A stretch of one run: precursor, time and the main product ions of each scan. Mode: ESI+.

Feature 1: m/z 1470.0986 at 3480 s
(124.9992, 5)
(135.1777, 4)
(140.8529, 4)
(163.8082, 4)
(184.0730, 100)
(185.0764, 16)
(186.0781, 9)
(245.0406, 5)
(266.8883, 4)
(301.2638, 4)
(329.9325, 4)
(392.9342, 4)
(499.0211, 4)
(603.5353, 12)
(638.2658, 4)
(954.5811, 4)
(1111.5603, 4)
(1233.4807, 6)
(1297.7405, 5)
(1298.1429, 11)
(1337.4844, 5)
(1367.8168, 4)

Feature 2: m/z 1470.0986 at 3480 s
(364.4004, 10)
(585.8103, 2)
(603.7272, 100)
(604.6421, 2)
(629.8654, 4)
(708.8643, 3)
(720.9707, 4)
(721.9537, 7)
(722.9270, 5)
(723.8657, 3)
(725.2035, 2)
(726.1210, 3)
(726.9037, 37)
(744.0568, 5)
(744.8038, 63)
(746.9423, 3)
(747.9358, 4)
(748.9777, 7)
(749.9237, 3)
(752.8736, 3)
(770.7418, 4)
(967.1537, 17)

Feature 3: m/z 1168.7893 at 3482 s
(277.6903, 20)
(413.7189, 12)
(438.4702, 25)
(492.2816, 17)
(565.6343, 9)
(566.5362, 14)
(568.4645, 10)
(583.7344, 11)
(584.7931, 42)
(586.0547, 11)
(608.7750, 25)
(683.2686, 13)
(740.0863, 14)
(809.1375, 22)
(831.0742, 38)
(845.0006, 44)
(850.6442, 17)
(865.3265, 13)
(1006.9584, 49)
(1067.0812, 13)
(1120.8240, 14)
(1151.1838, 100)

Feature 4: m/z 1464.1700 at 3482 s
(718.7722, 7)
(719.9144, 9)
(720.8507, 100)
(721.7347, 2)
(734.0380, 1)
(734.8430, 13)
(744.8491, 73)
(745.8157, 9)
(746.7478, 4)
(758.8962, 16)
(759.8978, 2)
(868.8569, 1)
(904.0490, 4)
(927.8882, 9)
(1405.5844, 6)

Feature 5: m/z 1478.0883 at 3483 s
(364.4226, 23)
(390.4818, 29)
(585.8080, 7)
(611.7842, 6)
(708.8406, 5)
(718.7694, 17)
(720.8411, 17)
(726.8173, 54)
(732.8798, 13)
(733.8295, 9)
(734.8407, 38)
(744.8631, 35)
(745.8901, 16)
(746.8923, 9)
(748.9503, 6)
(751.5873, 7)
(752.8042, 100)
(753.6161, 8)
(758.8172, 21)
(760.8560, 23)
(975.2083, 20)
(1419.6201, 5)

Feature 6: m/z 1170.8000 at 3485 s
(510.6200, 36)
(562.5247, 31)
(568.2895, 27)
(584.8328, 45)
(586.9923, 28)
(609.5454, 49)
(610.6007, 58)
(685.0072, 86)
(751.8258, 43)
(768.2238, 30)
(786.7675, 27)
(830.9050, 39)
(847.1610, 31)
(930.2378, 61)
(970.0702, 48)
(987.6661, 51)
(998.0847, 30)
(1007.2542, 57)
(1009.0591, 100)
(1139.0465, 55)
(1153.1826, 63)
(1154.0852, 72)

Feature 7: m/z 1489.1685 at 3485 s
(603.9280, 1)
(604.8358, 1)
(720.8309, 15)
(721.8347, 1)
(734.9222, 2)
(744.8599, 100)
(745.8522, 78)
(746.8478, 74)
(747.7780, 2)
(758.9467, 16)
(759.8821, 9)
(760.9404, 10)
(770.8284, 15)
(784.8170, 2)
(831.0748, 1)
(869.0000, 1)
(927.9158, 9)
(928.9922, 6)
(930.0090, 4)
(953.9047, 2)
(1430.4766, 4)
(1431.5592, 4)

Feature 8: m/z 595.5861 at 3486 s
(161.2119, 3)
(259.2764, 4)
(282.3304, 16)
(283.3354, 8)
(340.7441, 2)
(355.3282, 22)
(437.6655, 4)
(535.7373, 4)
(537.7366, 100)
(538.6809, 5)
(539.6221, 20)
(548.8178, 2)
(549.8477, 3)
(550.8123, 8)
(558.8400, 4)
(559.8408, 5)
(560.7592, 3)
(576.8085, 48)
(577.7886, 70)
(578.8863, 12)

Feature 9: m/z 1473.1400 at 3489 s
(603.8276, 17)
(604.8937, 54)
(605.8216, 50)
(607.1309, 10)
(629.8716, 75)
(630.8457, 100)
(703.8989, 17)
(726.9474, 24)
(727.9758, 19)
(728.8269, 17)
(729.7308, 11)
(743.4596, 8)
(744.7387, 35)
(745.8954, 48)
(746.9257, 70)
(747.9865, 41)
(770.7999, 67)
(771.8841, 60)
(886.7167, 8)
(1019.3815, 9)
(1354.9843, 12)
(1414.3057, 8)

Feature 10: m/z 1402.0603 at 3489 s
(363.4328, 11)
(364.3597, 28)
(365.3516, 2)
(486.5617, 4)
(535.7602, 4)
(585.6908, 10)
(657.1951, 2)
(658.8230, 3)
(676.7771, 33)
(708.7955, 4)
(726.7708, 100)
(744.7990, 3)
(745.8978, 6)
(746.8969, 14)
(747.8640, 4)
(832.8284, 5)
(833.9960, 8)
(834.8871, 3)
(899.0746, 14)
(949.1821, 19)
(952.9860, 2)
(1051.0608, 2)

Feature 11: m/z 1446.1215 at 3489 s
(364.4500, 8)
(536.8588, 2)
(577.7346, 6)
(579.8044, 7)
(586.8578, 2)
(591.6770, 3)
(603.7537, 59)
(629.1295, 10)
(629.7742, 100)
(630.3948, 4)
(676.8486, 18)
(702.7606, 24)
(718.8636, 2)
(720.8671, 11)
(728.7068, 9)
(744.7706, 39)
(746.0034, 4)
(746.9716, 3)
(770.7261, 75)
(967.2628, 4)
(993.1251, 7)
(1426.5498, 3)

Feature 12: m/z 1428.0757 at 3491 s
(363.4307, 10)
(364.3915, 37)
(561.7443, 9)
(585.7543, 8)
(676.8372, 2)
(684.8293, 6)
(702.8005, 76)
(708.8912, 4)
(725.8406, 8)
(726.8032, 100)
(727.9689, 2)
(745.0004, 3)
(752.7344, 6)
(786.8761, 2)
(844.9163, 2)
(899.1434, 4)
(925.0706, 33)
(948.5199, 3)
(949.1655, 13)
(951.1007, 2)
(975.1628, 8)
(1416.1554, 2)

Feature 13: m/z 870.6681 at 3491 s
(95.0855, 3)
(97.8874, 2)
(104.1070, 4)
(109.8447, 2)
(148.1137, 2)
(184.0730, 100)
(246.0884, 10)
(277.0937, 2)
(307.2623, 9)
(308.0026, 2)
(309.1209, 11)
(309.2788, 13)
(310.1207, 3)
(451.0291, 2)
(494.4182, 2)
(604.2396, 2)
(629.5220, 3)
(645.5771, 2)
(657.0031, 2)
(685.6099, 12)
(713.0247, 2)
(860.6734, 2)

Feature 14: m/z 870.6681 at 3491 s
(184.2269, 4)
(246.2236, 2)
(309.3587, 8)
(310.3003, 3)
(508.6704, 2)
(614.0264, 2)
(614.7704, 3)
(615.7886, 9)
(676.8187, 2)
(683.9117, 3)
(684.8969, 5)
(685.8387, 100)
(749.8433, 3)
(772.9823, 2)
(807.9865, 2)
(810.8408, 2)
(811.8767, 2)
(812.9465, 14)
(838.9606, 3)
(852.1034, 3)
(853.0099, 13)
(853.9158, 2)

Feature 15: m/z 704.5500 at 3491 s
(95.0856, 3)
(97.1011, 2)
(99.9278, 2)
(123.1186, 2)
(184.0730, 84)
(185.0757, 4)
(266.2853, 2)
(267.2858, 3)
(313.2733, 30)
(314.2766, 47)
(315.2795, 23)
(339.2892, 53)
(340.2925, 100)
(341.2952, 59)
(364.2601, 11)
(365.2649, 14)
(366.2662, 7)
(390.2767, 5)
(391.2801, 9)
(392.2823, 5)
(418.1548, 2)
(686.5259, 4)

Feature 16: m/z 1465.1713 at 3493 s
(718.8820, 2)
(720.0213, 6)
(720.8467, 100)
(721.8454, 37)
(722.8375, 5)
(734.8826, 14)
(735.9059, 4)
(744.8295, 22)
(745.8672, 25)
(746.8611, 91)
(747.8407, 10)
(759.0004, 4)
(759.8951, 4)
(760.8858, 15)
(831.9794, 1)
(903.9634, 10)
(905.0082, 2)
(927.9948, 2)
(928.9865, 3)
(929.9044, 7)
(1406.5608, 2)
(1407.5673, 5)

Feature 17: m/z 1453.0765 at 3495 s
(339.4189, 4)
(363.3868, 12)
(364.3765, 28)
(365.3658, 6)
(390.3356, 48)
(391.3848, 18)
(561.7856, 8)
(611.7145, 13)
(612.8146, 8)
(702.6994, 48)
(703.7798, 38)
(720.8771, 6)
(721.8253, 5)
(727.7789, 8)
(734.9267, 8)
(735.8533, 10)
(752.7667, 100)
(753.7849, 100)
(951.1976, 10)
(952.0267, 17)
(975.0845, 6)
(976.1558, 13)

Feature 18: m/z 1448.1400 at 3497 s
(366.1762, 3)
(438.4539, 4)
(463.7679, 4)
(504.4988, 4)
(603.7455, 44)
(604.8734, 73)
(605.8157, 34)
(630.9275, 4)
(702.9051, 16)
(703.8662, 15)
(704.6608, 5)
(744.7651, 30)
(745.8040, 59)
(746.8217, 100)
(771.9080, 7)
(812.9421, 4)
(820.8867, 6)
(832.8810, 4)
(968.1387, 9)
(969.1783, 17)
(1097.3541, 7)
(1394.3910, 3)

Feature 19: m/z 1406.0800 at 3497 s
(339.3820, 10)
(364.4208, 37)
(365.4366, 16)
(392.4043, 3)
(561.9561, 11)
(562.8533, 11)
(563.7841, 7)
(586.8203, 2)
(685.9210, 4)
(700.9651, 2)
(702.7314, 53)
(703.7739, 100)
(704.8053, 48)
(748.8026, 3)
(838.8856, 5)
(925.2795, 3)
(926.1659, 21)
(927.1243, 34)
(951.4695, 2)
(952.4861, 5)
(953.1200, 10)
(1396.0900, 6)

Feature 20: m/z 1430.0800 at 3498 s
(364.4236, 54)
(366.4495, 4)
(537.8752, 10)
(562.7408, 9)
(563.8964, 7)
(586.8599, 8)
(587.7991, 6)
(686.8705, 4)
(702.8381, 25)
(703.8591, 46)
(704.8539, 21)
(709.9474, 7)
(726.7761, 59)
(727.8063, 100)
(728.8784, 46)
(754.7172, 5)
(925.2506, 8)
(926.2045, 10)
(927.2450, 21)
(950.1013, 20)
(951.1853, 31)
(977.1776, 8)

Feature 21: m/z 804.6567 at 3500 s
(184.1888, 17)
(327.2747, 9)
(360.3715, 11)
(501.7943, 10)
(561.7002, 15)
(565.8133, 9)
(606.8118, 21)
(620.0106, 16)
(620.8929, 81)
(635.9497, 8)
(658.2827, 9)
(659.8472, 15)
(664.7927, 100)
(693.8132, 9)
(746.0427, 15)
(747.0496, 28)
(747.9440, 42)
(762.9569, 8)
(770.0104, 18)
(773.8828, 9)
(787.8752, 69)
(789.0195, 19)

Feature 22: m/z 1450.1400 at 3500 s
(325.1066, 6)
(505.5058, 12)
(604.7782, 10)
(605.8112, 13)
(606.7975, 19)
(704.9280, 6)
(718.7637, 8)
(724.8456, 32)
(745.0142, 6)
(745.9861, 15)
(746.8831, 55)
(747.8864, 55)
(748.8669, 100)
(751.1910, 7)
(760.8621, 7)
(813.8585, 7)
(1052.2008, 7)
(1171.4910, 9)
(1176.3025, 11)
(1263.6349, 6)
(1431.4391, 11)
(1432.8546, 10)

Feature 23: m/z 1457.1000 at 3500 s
(563.7988, 8)
(612.8405, 14)
(613.8248, 9)
(614.7686, 5)
(702.8267, 11)
(703.8633, 28)
(704.7885, 34)
(705.8867, 10)
(737.0835, 7)
(737.9655, 4)
(752.8856, 33)
(753.8964, 79)
(754.8551, 100)
(755.8842, 51)
(890.9186, 8)
(926.8781, 5)
(952.1292, 8)
(953.2924, 24)
(954.0938, 12)
(977.2583, 11)
(978.0637, 9)
(1354.0475, 5)

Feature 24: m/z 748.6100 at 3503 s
(184.1758, 100)
(185.1527, 30)
(186.1276, 11)
(705.7438, 3)

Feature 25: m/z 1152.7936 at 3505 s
(353.3720, 40)
(383.4120, 17)
(494.7605, 22)
(550.5228, 13)
(559.0902, 16)
(564.3426, 19)
(566.4830, 19)
(578.6724, 14)
(584.8417, 13)
(648.8190, 31)
(652.9105, 30)
(666.8995, 100)
(667.7004, 14)
(828.9850, 32)
(878.7255, 20)
(912.8182, 20)
(990.8773, 52)
(1040.0287, 16)
(1043.8281, 17)
(1118.4640, 14)
(1135.3087, 15)
(1136.2666, 28)

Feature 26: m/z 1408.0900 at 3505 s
(339.3888, 9)
(340.4112, 14)
(341.3558, 5)
(364.3379, 26)
(366.4366, 23)
(367.3531, 7)
(562.7159, 15)
(563.7455, 16)
(564.8172, 10)
(565.5914, 6)
(702.7169, 27)
(703.8174, 60)
(704.8424, 100)
(705.8436, 71)
(706.8279, 35)
(839.1105, 13)
(839.9585, 7)
(926.2715, 11)
(927.1208, 17)
(928.2394, 32)
(929.1632, 15)
(955.0702, 6)

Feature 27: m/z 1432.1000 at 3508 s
(390.4824, 56)
(391.4124, 31)
(392.4306, 13)
(462.5073, 6)
(464.3128, 7)
(561.1241, 5)
(561.7720, 8)
(562.8225, 16)
(588.8182, 23)
(589.7941, 6)
(702.7472, 69)
(703.7759, 88)
(704.8043, 35)
(710.8204, 8)
(711.8470, 5)
(712.8906, 11)
(728.8169, 72)
(729.8387, 98)
(730.8513, 100)
(951.2395, 21)
(952.1195, 56)
(953.0114, 44)

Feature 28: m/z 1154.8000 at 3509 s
(322.1786, 27)
(525.5782, 28)
(568.4849, 22)
(591.8723, 18)
(594.5178, 32)
(651.0438, 19)
(667.9926, 23)
(669.0013, 73)
(695.8309, 20)
(761.9020, 19)
(807.2854, 37)
(819.8835, 19)
(830.9379, 77)
(966.0490, 19)
(991.0747, 47)
(992.0131, 44)
(993.1299, 100)
(1042.9412, 37)
(1094.1045, 29)
(1097.1440, 22)
(1136.9402, 56)
(1138.3823, 24)

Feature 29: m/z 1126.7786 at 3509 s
(477.0249, 15)
(497.4412, 18)
(498.5333, 53)
(500.5954, 49)
(523.5322, 18)
(525.4653, 19)
(539.6460, 31)
(551.6783, 37)
(566.4683, 25)
(568.4589, 25)
(622.9006, 24)
(640.8732, 93)
(785.0868, 28)
(854.9590, 22)
(880.4529, 30)
(936.7201, 26)
(965.1466, 100)
(1002.9004, 19)
(1011.3099, 15)
(1084.9504, 17)
(1109.1956, 71)
(1110.2106, 18)

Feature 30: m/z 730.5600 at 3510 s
(95.0854, 2)
(97.1016, 1)
(109.1010, 1)
(121.1014, 2)
(135.1162, 1)
(149.1321, 1)
(184.0730, 19)
(265.2514, 1)
(266.2561, 2)
(292.3000, 2)
(293.3025, 3)
(294.3060, 1)
(339.2890, 61)
(340.2924, 100)
(341.2950, 60)
(390.2761, 12)
(391.2798, 15)
(392.2824, 10)
(465.3201, 1)
(466.3226, 1)
(712.5466, 2)

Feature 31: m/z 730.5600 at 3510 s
(184.1221, 1)
(390.4539, 87)
(391.4488, 100)
(392.4273, 29)
(393.0283, 3)
(561.6071, 3)
(588.9017, 1)
(589.8193, 1)
(711.8131, 27)
(712.8105, 19)

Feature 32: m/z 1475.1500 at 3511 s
(364.3640, 5)
(603.8332, 5)
(604.7234, 4)
(629.8441, 60)
(630.7435, 81)
(631.8030, 100)
(632.8032, 19)
(702.9580, 18)
(703.7889, 13)
(704.8645, 31)
(705.7941, 5)
(745.7633, 7)
(746.8063, 19)
(770.7000, 43)
(771.8589, 65)
(772.8275, 67)
(773.8706, 27)
(994.1047, 7)
(995.2502, 13)
(996.1096, 8)
(1235.4305, 18)
(1371.4268, 6)

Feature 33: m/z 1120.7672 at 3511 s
(221.7568, 18)
(273.3351, 36)
(323.2568, 13)
(337.3882, 100)
(370.4472, 18)
(544.5556, 18)
(559.6927, 21)
(560.7317, 42)
(726.3473, 17)
(761.8135, 18)
(793.0411, 17)
(882.9203, 21)
(952.3704, 14)
(959.1240, 15)
(975.9514, 18)
(979.8795, 13)
(1074.2096, 18)
(1075.7510, 22)
(1085.3740, 17)
(1102.0969, 26)
(1103.3230, 22)
(1104.2184, 19)

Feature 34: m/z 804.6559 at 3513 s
(101.8925, 4)
(148.1510, 5)
(169.8472, 4)
(184.0729, 100)
(185.0768, 11)
(218.0573, 13)
(220.8404, 6)
(246.0878, 7)
(415.2008, 4)
(472.9143, 5)
(526.1568, 5)
(566.8906, 5)
(579.2423, 5)
(626.8749, 5)
(679.3621, 6)

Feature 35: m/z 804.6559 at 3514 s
(184.1416, 87)
(218.1662, 11)
(386.1255, 9)
(561.5334, 10)
(599.0720, 9)
(601.5806, 10)
(605.6675, 25)
(619.7474, 68)
(641.9357, 9)
(648.8387, 40)
(649.5873, 11)
(663.8051, 72)
(674.7118, 14)
(692.8704, 34)
(732.1407, 14)
(745.0754, 11)
(745.7061, 20)
(746.7065, 42)
(769.9540, 15)
(772.8993, 18)
(787.0609, 100)
(788.0901, 46)

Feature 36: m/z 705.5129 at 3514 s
(95.0856, 2)
(122.1042, 1)
(125.0000, 2)
(135.1163, 2)
(168.8280, 1)
(184.0731, 100)
(185.0763, 2)
(268.2944, 1)
(339.2896, 6)
(340.2927, 12)
(341.2948, 16)
(342.2985, 10)
(343.2986, 3)
(366.2653, 3)
(367.2607, 1)
(414.1429, 1)
(449.8712, 1)
(472.3021, 2)
(549.3123, 2)
(565.5521, 2)
(594.3735, 2)
(650.4387, 2)

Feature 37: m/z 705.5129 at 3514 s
(184.1575, 36)
(185.1238, 5)
(364.4445, 49)
(365.3967, 88)
(366.3842, 100)
(367.4147, 58)
(395.4875, 5)
(563.7622, 10)
(564.7490, 50)
(565.7759, 51)
(567.4832, 2)
(608.8280, 4)
(647.7900, 5)
(648.8782, 4)
(649.6591, 32)
(650.6544, 19)
(661.6000, 32)
(662.4257, 3)
(686.8964, 3)
(687.8173, 78)
(688.8962, 44)
(689.9578, 3)

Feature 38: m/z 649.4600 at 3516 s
(95.0856, 4)
(97.1010, 4)
(109.1010, 3)
(135.1165, 3)
(252.2678, 10)
(264.2682, 45)
(265.2534, 21)
(266.2561, 7)
(282.2787, 52)
(283.2829, 10)
(300.2892, 77)
(301.2932, 15)
(349.3465, 5)
(481.2431, 10)
(535.3338, 5)
(536.3362, 43)
(537.3416, 100)
(592.3994, 9)
(593.4034, 45)
(630.6163, 13)
(631.6213, 10)
(649.4575, 4)

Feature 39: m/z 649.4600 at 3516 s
(536.5493, 4)
(537.5881, 7)
(591.9285, 3)
(592.7247, 32)
(593.6184, 100)
(594.4212, 3)
(630.8598, 5)
(631.8741, 3)

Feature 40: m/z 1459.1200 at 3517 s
(391.4155, 39)
(392.3133, 12)
(393.4298, 3)
(462.5434, 5)
(463.5180, 3)
(587.8461, 6)
(588.8367, 11)
(589.7231, 8)
(590.9010, 4)
(711.9218, 3)
(712.9662, 5)
(728.7803, 36)
(729.8176, 78)
(730.8497, 100)
(731.8472, 33)
(732.8653, 3)
(832.8636, 4)
(930.5801, 3)
(978.3794, 12)
(979.2612, 22)
(980.2196, 32)
(1318.8948, 4)

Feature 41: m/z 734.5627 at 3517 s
(184.2072, 100)
(185.2348, 4)
(391.4465, 2)
(394.4725, 3)
(478.5286, 1)
(591.8698, 2)
(592.7573, 11)
(593.7518, 7)
(594.5048, 1)
(647.6652, 12)
(673.9711, 1)
(676.9290, 2)
(677.9097, 2)
(700.0012, 2)
(715.9567, 6)
(716.9337, 5)
(717.8495, 2)

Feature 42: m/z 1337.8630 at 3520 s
(313.1712, 4)
(339.9342, 4)
(521.3162, 3)
(566.7865, 7)
(567.7230, 4)
(690.2689, 3)
(770.8331, 53)
(771.8977, 22)
(772.9386, 100)
(773.7273, 10)
(801.0190, 3)
(804.8082, 7)
(910.5731, 3)
(972.0133, 14)
(982.5094, 3)
(1025.2417, 4)
(1043.1531, 4)
(1114.3977, 5)
(1117.0582, 3)
(1278.9818, 3)
(1320.5516, 5)
(1326.2058, 6)

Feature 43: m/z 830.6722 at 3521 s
(93.0699, 3)
(95.0857, 4)
(100.1106, 3)
(106.9221, 3)
(107.9987, 3)
(121.1011, 4)
(137.9571, 3)
(184.0728, 100)
(185.0764, 12)
(246.0881, 40)
(299.2708, 3)
(390.6658, 3)
(406.8056, 3)
(413.1253, 3)
(427.7161, 3)
(439.7357, 3)
(442.2927, 3)
(584.8099, 3)
(598.7143, 3)
(602.4265, 3)
(605.5490, 5)
(817.5005, 4)

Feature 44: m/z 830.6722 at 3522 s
(184.1260, 6)
(246.1597, 3)
(317.3948, 1)
(447.4914, 1)
(466.5393, 1)
(467.5671, 1)
(468.5278, 1)
(575.6641, 1)
(605.8530, 3)
(631.8513, 1)
(645.1407, 1)
(645.8333, 14)
(668.7579, 2)
(689.1975, 11)
(689.8175, 100)
(690.8053, 2)
(719.0010, 2)
(770.8555, 2)
(771.7849, 2)
(772.8890, 7)
(794.9200, 1)
(812.9612, 9)

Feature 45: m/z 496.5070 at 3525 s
(123.1164, 5)
(167.1488, 3)
(244.2949, 1)
(355.4287, 1)
(356.8515, 1)
(398.6617, 1)
(403.7888, 1)
(422.6848, 6)
(440.4240, 4)
(443.6671, 10)
(461.6544, 100)
(466.7671, 5)
(468.6608, 1)
(479.6774, 43)

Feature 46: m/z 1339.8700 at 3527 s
(566.8953, 10)
(568.0098, 7)
(586.9061, 3)
(604.8692, 2)
(681.8540, 3)
(728.8759, 2)
(771.0846, 18)
(771.9454, 16)
(772.9685, 100)
(773.9252, 32)
(774.8674, 10)
(787.0917, 3)
(789.9626, 4)
(804.6962, 3)
(875.7134, 5)
(976.2708, 3)
(1001.9821, 2)
(1139.3109, 3)
(1188.3992, 4)
(1302.8335, 3)
(1306.3989, 3)
(1322.4233, 7)

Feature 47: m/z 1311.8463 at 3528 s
(309.3782, 3)
(310.0255, 2)
(324.7666, 3)
(505.6816, 3)
(566.7964, 6)
(567.8193, 5)
(653.3817, 4)
(735.2968, 2)
(741.9279, 5)
(743.7667, 2)
(744.8932, 12)
(745.8559, 24)
(746.8101, 100)
(772.9708, 18)
(773.9067, 2)
(822.3030, 3)
(971.7760, 2)
(993.3695, 2)
(1000.1030, 2)
(1091.0493, 3)
(1210.0930, 3)
(1294.2104, 5)

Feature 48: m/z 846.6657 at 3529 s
(104.1069, 38)
(184.0729, 100)
(197.2341, 4)
(229.8329, 4)
(246.0876, 5)
(262.1270, 3)
(309.2752, 4)
(330.3211, 4)
(642.4716, 4)
(642.6929, 4)
(660.6107, 5)
(661.6021, 15)
(767.8845, 4)

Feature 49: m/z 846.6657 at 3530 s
(184.2287, 4)
(286.3293, 2)
(508.7754, 1)
(549.7300, 1)
(562.4230, 2)
(564.5647, 2)
(578.7466, 1)
(580.7404, 2)
(606.6563, 2)
(659.8790, 11)
(660.9243, 15)
(661.8812, 100)
(684.9648, 2)
(688.6012, 2)
(705.9572, 7)
(748.8141, 3)
(758.9125, 1)
(787.0028, 1)
(787.9745, 2)
(788.9421, 28)
(828.4783, 3)
(829.1031, 14)

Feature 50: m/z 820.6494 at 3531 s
(95.0853, 2)
(104.1071, 7)
(120.9666, 1)
(124.9998, 2)
(146.9810, 2)
(164.0085, 2)
(184.0731, 100)
(185.0762, 2)
(186.0766, 1)
(227.1988, 1)
(246.0885, 20)
(255.2316, 42)
(260.1049, 2)
(283.2629, 30)
(287.8639, 1)
(311.2941, 44)
(534.0145, 1)
(603.3087, 1)
(614.7618, 1)
(615.1584, 1)
(679.5577, 4)
(761.5421, 2)

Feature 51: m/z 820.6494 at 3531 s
(184.2149, 40)
(227.1367, 4)
(246.1778, 13)
(312.2523, 4)
(482.5754, 8)
(552.7047, 4)
(556.6550, 4)
(561.7166, 4)
(566.6735, 4)
(580.4413, 7)
(633.8726, 10)
(634.8523, 22)
(635.9099, 100)
(679.8401, 72)
(680.6222, 4)
(760.8933, 15)
(761.9033, 44)
(762.9167, 25)
(777.8458, 23)
(786.7802, 5)
(802.8091, 71)
(803.9316, 13)

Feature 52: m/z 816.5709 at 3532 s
(184.1430, 13)
(185.1671, 2)
(186.1039, 1)
(561.8067, 1)
(605.7549, 13)
(631.7804, 100)
(632.7392, 2)
(757.8954, 1)
(798.0159, 1)
(798.8787, 4)

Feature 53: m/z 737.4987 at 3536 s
(102.0130, 3)
(123.1167, 17)
(137.0739, 3)
(184.0731, 100)
(185.0766, 31)
(186.0773, 22)
(187.0805, 4)
(292.2984, 6)
(293.3077, 5)
(311.2933, 8)
(324.3587, 4)
(368.3519, 98)
(391.4414, 3)
(509.2783, 4)
(674.6448, 4)
(726.8241, 4)

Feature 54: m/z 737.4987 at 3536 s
(184.1659, 100)
(185.1775, 48)
(186.1995, 10)
(450.8062, 8)
(590.8701, 39)
(591.8466, 12)
(596.6437, 13)
(612.8004, 69)
(613.7905, 18)
(625.8380, 10)
(635.9435, 7)
(650.0181, 9)
(650.7457, 8)
(679.0308, 19)
(679.8853, 12)
(681.8849, 33)
(690.9362, 21)
(691.8439, 10)
(703.0013, 12)
(719.1290, 29)
(719.9388, 56)
(720.8857, 17)

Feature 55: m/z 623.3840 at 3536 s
(399.1352, 3)
(455.1975, 25)
(511.2603, 100)
(567.3224, 28)
(623.3846, 2)

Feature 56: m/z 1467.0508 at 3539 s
(364.4301, 29)
(377.3636, 59)
(587.9207, 20)
(706.7303, 37)
(720.8604, 32)
(721.7863, 18)
(722.9467, 22)
(728.9482, 100)
(734.7932, 17)
(737.0046, 17)
(740.0681, 38)
(740.8192, 86)
(746.8950, 24)
(903.9723, 20)
(906.1580, 18)
(951.1104, 24)
(989.2108, 43)
(1062.2407, 18)
(1259.2452, 32)
(1267.2589, 19)
(1282.2360, 33)
(1450.6401, 19)

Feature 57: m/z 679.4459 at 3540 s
(109.1011, 3)
(114.0747, 3)
(160.9594, 3)
(184.0731, 13)
(263.7225, 4)
(348.3168, 3)
(351.2858, 3)
(425.0269, 3)
(457.1527, 4)
(510.2919, 6)
(511.2914, 8)
(566.3453, 46)
(567.3496, 100)
(622.3998, 9)
(623.4120, 49)
(656.3061, 3)

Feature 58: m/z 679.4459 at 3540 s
(533.6107, 2)
(535.8162, 1)
(538.7596, 8)
(553.8934, 1)
(565.9329, 2)
(566.6279, 4)
(567.5627, 8)
(615.8784, 1)
(616.9201, 1)
(618.9872, 1)
(621.7014, 6)
(622.5983, 60)
(623.6205, 100)
(633.9091, 3)
(634.6840, 3)
(645.6201, 1)
(646.8716, 2)
(648.0568, 1)
(651.7839, 1)
(660.9004, 6)
(661.7763, 22)
(662.7203, 6)

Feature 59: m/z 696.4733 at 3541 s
(352.7460, 6)
(409.3619, 5)
(440.6935, 8)
(551.7942, 20)
(552.6485, 6)
(556.8404, 5)
(585.9421, 5)
(594.7372, 6)
(623.6640, 27)
(636.8576, 12)
(637.6703, 8)
(638.9348, 31)
(639.7468, 19)
(640.7020, 22)
(651.9125, 14)
(660.7818, 10)
(661.6404, 6)
(664.9347, 12)
(665.7508, 6)
(677.9495, 30)
(679.0349, 100)
(679.7213, 73)

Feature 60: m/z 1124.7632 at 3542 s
(434.4522, 12)
(500.5802, 9)
(521.5721, 11)
(536.5848, 8)
(538.5911, 100)
(549.7092, 11)
(564.5287, 10)
(566.3585, 16)
(727.1956, 15)
(760.8845, 16)
(768.8950, 11)
(776.5320, 9)
(840.9545, 10)
(884.7920, 8)
(914.3467, 13)
(942.2861, 8)
(1034.5507, 10)
(1064.2009, 9)
(1066.3340, 11)
(1067.2394, 15)
(1090.0156, 10)
(1107.2554, 34)

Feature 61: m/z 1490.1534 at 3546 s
(579.7479, 23)
(629.8835, 43)
(674.4532, 10)
(684.7856, 15)
(720.7255, 26)
(744.7755, 10)
(746.8955, 32)
(762.8235, 31)
(770.9729, 46)
(772.9330, 7)
(787.3247, 7)
(788.9355, 100)
(802.7626, 6)
(810.9507, 12)
(913.8759, 10)
(918.3636, 17)
(1151.2032, 6)
(1171.9750, 6)
(1183.7832, 7)
(1307.4243, 7)
(1372.0914, 8)
(1430.5532, 6)

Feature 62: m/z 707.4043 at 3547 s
(184.1899, 22)
(322.1792, 55)
(323.2428, 15)
(441.4926, 8)
(467.4040, 13)
(468.4494, 4)
(566.8198, 5)
(587.8065, 25)
(588.7109, 13)
(609.7650, 46)
(610.7839, 16)
(644.8656, 4)
(647.8408, 4)
(651.6566, 25)
(652.7261, 7)
(661.7610, 3)
(662.7437, 7)
(663.7369, 33)
(688.9279, 4)
(690.0795, 55)
(690.7479, 99)
(691.5780, 100)

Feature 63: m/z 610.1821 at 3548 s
(149.0447, 15)
(167.0552, 6)
(221.0839, 26)
(225.0426, 3)
(239.0945, 17)
(266.9984, 1)
(268.9778, 1)
(281.0509, 11)
(285.0094, 30)
(299.0615, 23)
(344.9760, 6)
(355.0695, 100)
(359.0292, 1)
(373.0806, 2)
(396.3823, 1)
(400.9845, 9)
(415.0363, 10)
(418.9951, 9)
(489.0552, 2)

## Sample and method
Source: Homo sapiens
Acquired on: LTQ Orbitrap Velos
Study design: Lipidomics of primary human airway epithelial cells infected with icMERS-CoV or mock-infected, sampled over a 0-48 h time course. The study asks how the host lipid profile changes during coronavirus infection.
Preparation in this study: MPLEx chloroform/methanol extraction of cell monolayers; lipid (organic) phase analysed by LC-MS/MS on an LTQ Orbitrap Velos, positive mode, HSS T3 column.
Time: 36 h
Material: primary human airway epithelial cells
Method: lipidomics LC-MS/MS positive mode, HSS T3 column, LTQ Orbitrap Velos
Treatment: mock infection
Data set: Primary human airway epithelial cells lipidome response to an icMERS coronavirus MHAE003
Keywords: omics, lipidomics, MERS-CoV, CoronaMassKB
